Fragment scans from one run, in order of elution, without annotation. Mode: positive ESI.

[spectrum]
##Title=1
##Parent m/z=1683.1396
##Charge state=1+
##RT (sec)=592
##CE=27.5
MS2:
184.074: 10000
635.503: 3274
146.982: 2292
636.510: 1532
932.633: 1451
1247.361: 1309
1178.404: 1288
1614.272: 1210
275.309: 916
260.103: 896
160.083: 845
178.010: 760
132.324: 641
126.562: 637
122.872: 626

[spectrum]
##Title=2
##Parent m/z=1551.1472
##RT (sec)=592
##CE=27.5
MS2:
184.074: 10000
185.077: 727
1546.759: 429
804.945: 401
859.961: 358
717.430: 354
738.804: 352
399.837: 349
443.976: 337
405.677: 308
197.674: 245
194.355: 242
180.732: 226
128.339: 207
121.037: 189

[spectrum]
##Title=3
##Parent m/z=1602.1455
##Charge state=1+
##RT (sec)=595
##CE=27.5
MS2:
635.503: 10000
184.074: 8271
146.982: 7227
623.499: 6758
818.569: 4722
759.497: 4419
806.578: 3757
507.015: 3162
747.503: 3079
601.526: 2722
1597.475: 1940
612.753: 1580
852.528: 1538
308.653: 1285
198.089: 1197
191.747: 1046
193.418: 937
122.617: 829
110.889: 795
143.634: 757

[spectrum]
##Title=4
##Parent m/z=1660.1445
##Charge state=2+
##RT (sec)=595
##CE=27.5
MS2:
592.533: 10000
716.529: 9976
3184.957: 8311
747.496: 7949
623.509: 7666
2872.099: 7505
2609.028: 7217
806.563: 7021
1119.076: 6519
658.507: 6382
558.782: 5903
329.049: 4951
228.577: 4248

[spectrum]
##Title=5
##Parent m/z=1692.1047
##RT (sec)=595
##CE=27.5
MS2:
623.505: 10000
146.982: 8354
806.582: 3911
1236.706: 3193
624.510: 3169
411.498: 2817
602.254: 2499
385.334: 2419
184.075: 2415
252.693: 2375
144.648: 1719
149.863: 1615

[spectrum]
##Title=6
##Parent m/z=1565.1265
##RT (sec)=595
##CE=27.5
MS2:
184.074: 10000
146.982: 2905
623.507: 2446
779.405: 1188
836.128: 1171
1092.234: 1127
968.690: 1016
645.191: 1014
281.974: 813
158.596: 609
149.689: 598
152.959: 546

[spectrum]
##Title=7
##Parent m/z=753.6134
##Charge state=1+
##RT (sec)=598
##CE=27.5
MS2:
184.074: 10000
86.097: 397
125.000: 119

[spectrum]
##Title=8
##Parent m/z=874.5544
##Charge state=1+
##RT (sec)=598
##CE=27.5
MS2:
146.982: 10000
623.503: 9766
747.491: 3152
86.097: 3103
601.517: 2644
806.568: 2444
91.954: 1138
184.074: 735
91.948: 725
623.406: 660
640.147: 520
574.983: 509
100.034: 504
779.563: 483

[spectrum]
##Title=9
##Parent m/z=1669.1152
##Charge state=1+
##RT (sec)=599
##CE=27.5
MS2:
623.506: 10000
146.982: 4722
747.493: 4187
1352.061: 3374
1129.856: 3342
1047.207: 2827
415.604: 2389
585.951: 2346
184.073: 2200
280.565: 2163
224.273: 2139
246.898: 2073
233.080: 1660
148.834: 1566
132.767: 1516
128.722: 1265
116.241: 1160

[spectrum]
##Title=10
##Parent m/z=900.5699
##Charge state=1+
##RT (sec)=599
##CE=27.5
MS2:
649.518: 10000
146.982: 9473
86.097: 5156
91.948: 3389
184.074: 3276
91.954: 3040
773.510: 2742
832.588: 2023
238.100: 1788
627.536: 1700
575.739: 1434
316.392: 1272

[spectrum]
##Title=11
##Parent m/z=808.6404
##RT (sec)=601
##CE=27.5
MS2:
184.074: 10000
86.097: 518
146.982: 276
185.078: 268
125.000: 186
625.511: 163

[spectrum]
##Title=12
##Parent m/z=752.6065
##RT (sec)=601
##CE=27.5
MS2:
184.074: 10000
86.097: 371
57.070: 247
71.086: 244
85.101: 240
91.950: 178
125.000: 126
60.081: 111

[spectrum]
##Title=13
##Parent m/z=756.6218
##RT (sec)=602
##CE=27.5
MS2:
184.074: 10000
185.077: 1829
186.078: 1453
86.097: 411
91.954: 299
167.980: 191
91.948: 188
111.954: 131
146.981: 129
203.853: 125
75.102: 118
60.081: 110
71.922: 103

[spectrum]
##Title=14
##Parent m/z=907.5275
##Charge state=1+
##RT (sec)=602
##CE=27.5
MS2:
286.991: 10000
907.518: 2047
91.952: 1964
309.281: 801
589.101: 667
784.339: 662
305.000: 595
201.868: 585
681.512: 585
278.135: 557
650.442: 545
540.386: 540
591.039: 528
566.366: 517
591.575: 512
196.915: 479

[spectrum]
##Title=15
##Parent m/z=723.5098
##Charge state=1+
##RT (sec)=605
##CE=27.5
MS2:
495.267: 10000
551.330: 7715
607.393: 3203
439.205: 1630
55.029: 607
663.455: 584
60.055: 354
383.142: 216
57.070: 205
59.060: 181

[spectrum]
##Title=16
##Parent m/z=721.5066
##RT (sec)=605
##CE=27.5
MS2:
59.061: 10000
184.074: 381
91.951: 246
185.078: 138

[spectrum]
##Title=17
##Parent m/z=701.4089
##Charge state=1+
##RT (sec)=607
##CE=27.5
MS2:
701.404: 10000
91.954: 7729
91.948: 4290
184.074: 3323
304.176: 2917
138.980: 2712
678.847: 2676
70.988: 2629
143.988: 2617
97.987: 2583
390.031: 2546

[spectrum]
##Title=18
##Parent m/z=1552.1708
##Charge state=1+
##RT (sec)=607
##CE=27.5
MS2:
184.074: 10000
146.982: 1157
611.505: 702
794.572: 649
735.507: 529
597.489: 495
623.508: 403
731.494: 367
607.308: 349
321.725: 334
644.415: 334
198.090: 328
368.924: 313
312.200: 298
160.684: 286
238.750: 285
187.536: 246
125.000: 230
114.903: 210

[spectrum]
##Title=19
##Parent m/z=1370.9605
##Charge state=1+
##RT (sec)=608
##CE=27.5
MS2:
551.330: 10000
607.393: 9717
495.268: 8257
608.398: 6284
663.456: 5532
552.335: 5493
664.457: 3735
496.274: 3613
406.726: 994
764.042: 912
675.859: 903
755.044: 873
911.084: 861

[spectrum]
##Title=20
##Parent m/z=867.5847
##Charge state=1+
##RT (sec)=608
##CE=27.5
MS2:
91.949: 10000
91.955: 6494
309.279: 4678
146.982: 4065
89.060: 3350
281.107: 3284
395.181: 2959
569.259: 2944
232.003: 2771
662.891: 2664
125.960: 2542
84.118: 2371
81.943: 2294

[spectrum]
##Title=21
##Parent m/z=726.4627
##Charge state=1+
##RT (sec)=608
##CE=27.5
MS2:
685.438: 10000
726.460: 347
184.074: 311
497.275: 250
498.275: 241
554.340: 196
91.953: 192
553.337: 170
496.271: 152

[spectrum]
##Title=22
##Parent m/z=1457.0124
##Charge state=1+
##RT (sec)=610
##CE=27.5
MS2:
611.502: 10000
146.982: 9937
184.074: 5142
735.495: 5107
794.568: 4875
589.523: 3530
613.870: 1030
863.627: 1003
955.607: 952
1333.822: 900
394.173: 879
1245.993: 867
1339.467: 856
919.644: 853
237.830: 815

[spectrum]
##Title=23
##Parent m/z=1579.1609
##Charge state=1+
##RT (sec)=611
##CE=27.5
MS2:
184.074: 10000
146.982: 1864
611.499: 1080
623.505: 1012
612.507: 865
624.510: 786
794.571: 649
185.077: 647
735.499: 498
198.089: 356
747.502: 349
795.584: 328
799.920: 317
806.564: 314
762.903: 297
125.000: 291
208.235: 223
247.103: 211
316.519: 208
383.161: 208
352.864: 205
132.258: 165
120.825: 151

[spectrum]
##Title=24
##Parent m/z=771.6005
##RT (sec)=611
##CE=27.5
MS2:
184.074: 10000
185.078: 2452
186.078: 1918
86.097: 342
91.952: 295
187.081: 255
125.000: 134
87.100: 119

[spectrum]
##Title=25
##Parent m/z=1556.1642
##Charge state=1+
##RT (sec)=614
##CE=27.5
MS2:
184.074: 10000
125.000: 336
1322.559: 300
784.588: 296
146.982: 295
772.591: 207
350.202: 172
259.422: 167
193.263: 161
386.281: 151
199.865: 129
183.385: 124
185.076: 124
185.732: 123
182.867: 115
112.742: 101

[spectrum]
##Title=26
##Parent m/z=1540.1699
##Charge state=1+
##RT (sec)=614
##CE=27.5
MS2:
184.074: 10000
146.982: 345
125.001: 322
768.585: 297
611.507: 204
772.576: 168
757.514: 157
1471.323: 149
912.756: 134
822.396: 125
376.166: 124
253.411: 123
520.548: 120
232.898: 110

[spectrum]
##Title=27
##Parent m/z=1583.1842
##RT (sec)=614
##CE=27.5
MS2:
184.074: 10000
146.982: 506
185.078: 490
731.508: 351
198.089: 304
611.501: 302
579.786: 272
735.497: 269
589.536: 255
518.776: 244
184.098: 206
236.547: 195
159.252: 191
408.005: 190
200.679: 171

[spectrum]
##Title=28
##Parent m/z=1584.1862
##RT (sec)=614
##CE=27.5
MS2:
184.074: 10000
611.506: 974
146.982: 922
185.077: 853
794.570: 782
1061.577: 528
1216.209: 498
953.869: 484
938.259: 467
1051.234: 449
125.000: 439
650.382: 434
731.509: 421
469.984: 395
183.205: 312
193.965: 310
192.789: 288

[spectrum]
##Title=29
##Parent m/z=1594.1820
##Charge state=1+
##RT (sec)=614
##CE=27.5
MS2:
184.074: 10000
146.982: 1072
731.506: 691
252.774: 510
375.625: 431
196.084: 424
331.141: 419
145.761: 402
316.755: 393
217.874: 390
125.000: 351
145.905: 289

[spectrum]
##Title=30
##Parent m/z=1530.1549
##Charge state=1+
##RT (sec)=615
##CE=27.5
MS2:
184.074: 10000
146.982: 674
623.508: 664
222.899: 558
290.219: 503
175.947: 469
181.519: 457
258.252: 455
646.296: 453
302.731: 452
125.070: 450
212.544: 437
188.120: 419
291.379: 417
110.150: 397
175.666: 390

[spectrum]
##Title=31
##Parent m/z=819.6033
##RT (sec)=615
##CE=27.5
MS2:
184.074: 10000
146.982: 3225
91.949: 2522
636.510: 2429
86.097: 1792
760.527: 1013
185.077: 986
635.516: 823
620.112: 476
266.845: 456
109.925: 406
135.112: 373
67.098: 329

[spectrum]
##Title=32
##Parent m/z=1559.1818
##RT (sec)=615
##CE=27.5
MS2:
184.074: 10000
1515.061: 903
1159.448: 899
773.074: 879
146.982: 876
185.076: 859
627.230: 803
473.658: 707
440.178: 616
146.723: 507
164.521: 496
187.264: 479
117.193: 475
161.951: 443

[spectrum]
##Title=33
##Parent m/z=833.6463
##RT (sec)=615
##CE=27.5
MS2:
184.074: 10000
146.982: 9087
650.522: 7632
86.097: 3862
628.541: 1517
649.519: 871
774.516: 757
91.953: 564
87.100: 446
147.986: 373
81.070: 325
67.055: 307
162.956: 305
95.086: 304
69.070: 262
185.077: 210
188.010: 207
518.270: 207
93.070: 181
121.102: 154
517.271: 149
327.289: 132
206.898: 123
70.101: 111

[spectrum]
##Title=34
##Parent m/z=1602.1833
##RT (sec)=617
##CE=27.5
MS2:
184.074: 10000
673.525: 838
146.982: 440
834.602: 353
1116.393: 314
125.000: 296
198.090: 281
768.598: 272
1106.521: 249
373.387: 237
1048.462: 203
483.075: 198
349.757: 191
283.601: 168
182.459: 154
190.090: 150
137.272: 126
142.038: 125
137.017: 116
117.465: 104

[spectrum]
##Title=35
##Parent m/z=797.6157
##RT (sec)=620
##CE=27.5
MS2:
184.074: 10000
185.078: 2034
186.078: 927
86.097: 522
146.982: 444
673.515: 196
91.949: 162
125.001: 130
187.081: 118

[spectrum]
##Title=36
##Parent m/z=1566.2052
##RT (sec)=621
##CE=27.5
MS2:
184.074: 10000
185.077: 471
1333.785: 306
1239.790: 305
1399.855: 282
125.000: 242
170.606: 195
287.951: 188
182.466: 175
214.823: 170
146.981: 147

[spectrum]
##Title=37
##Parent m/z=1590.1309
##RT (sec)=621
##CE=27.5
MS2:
673.519: 10000
184.074: 8877
146.982: 5762
573.487: 4263
797.509: 3870
697.485: 2668
856.588: 2612
756.556: 2603
551.509: 1758
570.527: 1226
651.537: 1138
410.599: 995
185.079: 977
674.523: 909
306.835: 774
212.069: 644
133.633: 634
165.334: 572
124.537: 464
120.815: 428

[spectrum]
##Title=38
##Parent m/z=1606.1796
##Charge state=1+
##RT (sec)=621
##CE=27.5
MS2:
184.074: 10000
673.521: 297
834.603: 264
125.000: 252
772.594: 251
198.090: 172

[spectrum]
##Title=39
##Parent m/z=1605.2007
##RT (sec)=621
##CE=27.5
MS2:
184.074: 10000
673.519: 757
185.077: 623
125.000: 386
901.399: 338
674.526: 333
883.204: 321
146.982: 317
446.579: 298
223.605: 265
455.125: 264
223.979: 214
144.948: 196
169.308: 193
163.873: 166

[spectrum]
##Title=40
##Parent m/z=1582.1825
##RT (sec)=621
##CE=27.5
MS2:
184.074: 10000
675.534: 948
782.479: 833
1518.368: 833
155.458: 479
162.410: 465

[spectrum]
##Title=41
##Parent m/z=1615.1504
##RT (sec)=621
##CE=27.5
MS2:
673.527: 10000
184.074: 9883
674.527: 6460
146.983: 4504
856.586: 3860
1221.002: 3286
797.512: 3242
1509.375: 3237
1543.012: 3010
1209.121: 2844
597.490: 2524
295.322: 2430
373.324: 2275
432.233: 2263
274.475: 2209
296.432: 2089
213.733: 1970
273.612: 1849
302.615: 1783
163.694: 1572
141.599: 1488

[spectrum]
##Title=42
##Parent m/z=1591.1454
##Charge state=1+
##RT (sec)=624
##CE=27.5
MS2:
673.519: 10000
146.982: 7974
674.521: 6182
573.487: 3696
697.480: 3130
797.513: 3066
798.517: 2534
574.490: 2405
551.505: 2172
756.554: 2070
184.074: 1923
757.558: 1685
856.589: 1614
698.486: 1595
857.585: 1584
552.513: 1197
651.541: 1016
198.090: 908
652.541: 750
441.239: 440
779.471: 393
571.527: 358
525.690: 313
370.426: 251
188.009: 235
187.775: 228
147.986: 211
203.734: 202

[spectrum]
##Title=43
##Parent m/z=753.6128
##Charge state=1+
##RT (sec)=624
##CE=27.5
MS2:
184.074: 10000
570.524: 1812
86.097: 770
694.516: 638
146.982: 456
91.954: 185
91.948: 104

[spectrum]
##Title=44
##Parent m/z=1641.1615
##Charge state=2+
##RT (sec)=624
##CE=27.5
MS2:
673.519: 10000
797.511: 5806
856.585: 5361
674.524: 4751
798.515: 3103
857.591: 2656
756.551: 2452
573.487: 1398
697.482: 1199
651.541: 981
623.501: 796
551.506: 722
757.560: 712
675.527: 596
698.485: 518
806.572: 512
652.543: 450
747.496: 436
858.595: 412
799.527: 403
753.603: 340
574.495: 287
2299.521: 281
981.932: 274
1837.352: 266
570.518: 255
624.511: 249
1743.264: 245

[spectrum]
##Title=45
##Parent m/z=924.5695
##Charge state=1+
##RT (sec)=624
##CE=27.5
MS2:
673.519: 10000
146.982: 3889
86.097: 2832
797.510: 2817
651.537: 1248
856.585: 1142
91.952: 724
513.244: 327
71.073: 185
79.054: 168
235.242: 161
532.141: 157
215.028: 155
491.683: 153
395.405: 152
71.085: 119

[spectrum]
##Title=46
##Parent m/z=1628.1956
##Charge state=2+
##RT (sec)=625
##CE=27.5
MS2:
673.518: 10000
856.584: 5796
797.506: 5684
794.579: 4807
611.507: 3733
735.502: 2996
570.528: 2615
674.528: 2314
3146.009: 1583
2389.946: 1526
834.598: 1470
2498.618: 1372
857.582: 1251
484.875: 941
245.728: 878
412.577: 862

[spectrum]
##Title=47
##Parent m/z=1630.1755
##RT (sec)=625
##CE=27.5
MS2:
184.074: 10000
673.520: 2188
674.522: 1147
146.982: 1013
185.076: 632
797.510: 612
798.511: 498
198.090: 497
573.489: 444
856.581: 373
857.586: 338
675.530: 322
125.000: 317
478.333: 292
756.555: 228
1332.791: 209
551.501: 208
835.599: 202
822.484: 195
506.365: 194
534.153: 187
311.327: 159
278.349: 154
150.136: 120
162.254: 109

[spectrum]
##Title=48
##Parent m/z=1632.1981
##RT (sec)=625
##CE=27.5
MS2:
184.074: 10000
673.521: 1255
146.981: 503
674.522: 480
125.000: 467
1367.547: 450
185.078: 405
198.089: 268
156.328: 233

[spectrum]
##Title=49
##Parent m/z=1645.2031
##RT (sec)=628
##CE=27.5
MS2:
184.074: 10000
185.077: 415
198.090: 314
146.982: 306
125.000: 274
673.519: 223
697.481: 202
756.555: 196
810.611: 189
184.098: 175
896.527: 169
551.511: 165
184.050: 164
535.929: 160
1008.921: 142
665.327: 139
1119.007: 133
187.179: 103
314.281: 102

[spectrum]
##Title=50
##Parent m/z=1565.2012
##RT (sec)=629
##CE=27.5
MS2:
184.074: 10000
146.982: 515
125.000: 429
694.519: 263
599.504: 258
897.514: 222
396.556: 207
535.093: 205
405.408: 196
198.089: 191
494.851: 180
387.278: 177
158.740: 136
172.726: 134
147.876: 118
119.234: 103

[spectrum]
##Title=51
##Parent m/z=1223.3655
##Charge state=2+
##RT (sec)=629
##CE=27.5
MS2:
673.519: 10000
797.510: 4993
856.588: 3093
674.523: 2749
697.479: 2104
573.485: 2021
756.555: 1772
798.515: 1354
857.594: 1027
651.542: 897
574.498: 665
757.562: 657
551.504: 646
698.498: 454
2242.597: 444
2021.795: 379
1673.832: 372
1736.043: 364
342.883: 277
477.022: 271
253.716: 252
237.142: 237
210.030: 219

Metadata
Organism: Mus musculus
Mass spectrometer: Thermo Q Exactive Orbitrap
Material: blood plasma
Treatment: vehicle
Medium: control diet
Sample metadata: sample source: Plasma; diet: ctrl; chromatography: Reversed phase; Thermo Acclaim C30 (150 x 2.1mm,3um)
Project: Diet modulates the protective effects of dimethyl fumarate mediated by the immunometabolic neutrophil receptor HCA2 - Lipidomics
